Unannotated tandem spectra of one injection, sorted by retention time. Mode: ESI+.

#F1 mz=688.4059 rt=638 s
369.3521 999

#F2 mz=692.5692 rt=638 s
369.3523 504
370.3555 999
371.3589 717
675.6012 43

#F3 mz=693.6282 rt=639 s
369.3527 277
370.3562 881
371.3594 999
372.3628 422
676.6018 41
693.6289 544

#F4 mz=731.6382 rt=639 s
59.0633 271
184.0765 30
383.3797 46
384.3651 48
384.3827 20
385.3714 67
385.3840 24
386.3801 18
695.5873 39
713.5969 19
731.6436 999

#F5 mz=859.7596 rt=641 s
559.5035 51
560.5064 46
562.5309 108
564.5413 48
575.5054 42
577.5200 999
579.5316 42
579.5530 41
600.5153 58
603.5347 662
841.7684 60
842.7586 100

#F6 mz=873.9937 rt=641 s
573.4684 83
573.4918 78
574.4836 204
574.4984 251
575.5065 933
576.5101 999
577.5169 262
578.5356 322
599.5058 320
600.5083 846
601.5001 128
601.5280 192
602.5146 209
758.5792 234
786.5760 144
786.6190 409
856.7345 172
856.7625 625

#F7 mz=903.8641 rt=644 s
575.5003 55
576.5066 85
577.5190 100
578.5232 171
601.5192 167
602.5231 324
603.5352 578
604.5383 999
605.5518 161
606.5533 304
629.5518 89
630.5546 202
886.7961 151

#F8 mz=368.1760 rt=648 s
88.1130 999
89.1162 501
90.1223 41

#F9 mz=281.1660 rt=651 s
149.0226 586
150.0261 838
151.0278 999
205.0874 40
206.0882 68
207.0919 192
281.1657 214

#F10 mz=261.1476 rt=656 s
54.9885 63
98.9786 999
99.9817 426
109.0975 89
141.0039 506
142.0306 203
142.0356 508
159.0437 107
159.9929 216
160.0367 108
201.0218 483
201.0998 242

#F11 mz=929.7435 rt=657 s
871.7775 508
929.7385 999

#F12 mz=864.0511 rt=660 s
561.5273 62
562.5279 104
563.5369 566
564.5426 999
565.5555 207
566.5575 463
576.5065 58
589.5567 98
590.5604 246
592.5769 86
603.5337 72
604.5399 161
846.8039 218

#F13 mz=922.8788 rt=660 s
74.0980 45
293.2328 11
575.5056 17
576.4990 14
577.5162 103
593.5435 12
601.5206 34
621.5620 10
622.5782 12
623.5079 35
625.5402 21
649.5151 21
649.5345 16
862.7261 17
887.7501 19
905.7424 17
905.7731 33
922.8705 999

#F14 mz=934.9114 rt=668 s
576.5084 91
577.5125 121
578.5228 99
603.5366 119
604.5375 532
605.5416 549
606.5536 140
607.5573 146
631.5668 59
632.5684 231
633.5778 423
634.5827 807
635.5878 999
636.6055 152
637.6024 161
660.6009 171
661.6059 247
917.8412 87

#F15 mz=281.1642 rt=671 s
149.0225 547
150.0262 796
151.0278 999
206.0886 81
207.0918 180
281.1653 257

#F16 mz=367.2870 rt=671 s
88.1126 999
89.1156 352

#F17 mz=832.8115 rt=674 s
533.5292 74
535.5447 409
559.5432 281
561.5618 134
649.5101 17
773.5308 28
815.7999 29
832.8147 999

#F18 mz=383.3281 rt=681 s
301.1413 999
383.3315 812

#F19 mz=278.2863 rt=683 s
121.0280 43
149.0226 999
158.0103 82
205.0850 180

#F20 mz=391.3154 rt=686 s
149.0231 999
167.0337 147
279.1599 94

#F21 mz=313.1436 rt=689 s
91.0548 489
104.9908 51
105.0289 144
149.0223 999
187.0329 94
205.0850 264
212.0938 42
226.9876 155
244.9524 64
269.0348 290

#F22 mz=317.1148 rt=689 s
88.1128 58
102.0926 35
102.1260 7
128.9518 10
161.1353 22
213.0146 19
248.9614 14
256.9665 98
257.0317 14
258.1485 28
282.2118 37
282.2412 33
282.2626 52
299.1714 53
300.1328 76
317.1166 999

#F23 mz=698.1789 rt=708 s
521.1416 95
594.1691 163
638.1588 999
656.1785 97
698.1799 607

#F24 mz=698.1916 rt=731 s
521.1409 116
594.1711 182
638.1601 999
656.1701 126

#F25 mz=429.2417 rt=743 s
88.1130 32
149.0949 44
163.1111 101
165.0902 479
175.1113 30
177.0909 56
191.1054 59
201.1272 21
205.1228 72
219.1381 45
233.1527 31
289.2177 20
303.2326 20
371.1602 32
383.3316 63
401.3442 42
411.3613 49
429.2413 999

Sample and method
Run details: run type: pooled QC
Title: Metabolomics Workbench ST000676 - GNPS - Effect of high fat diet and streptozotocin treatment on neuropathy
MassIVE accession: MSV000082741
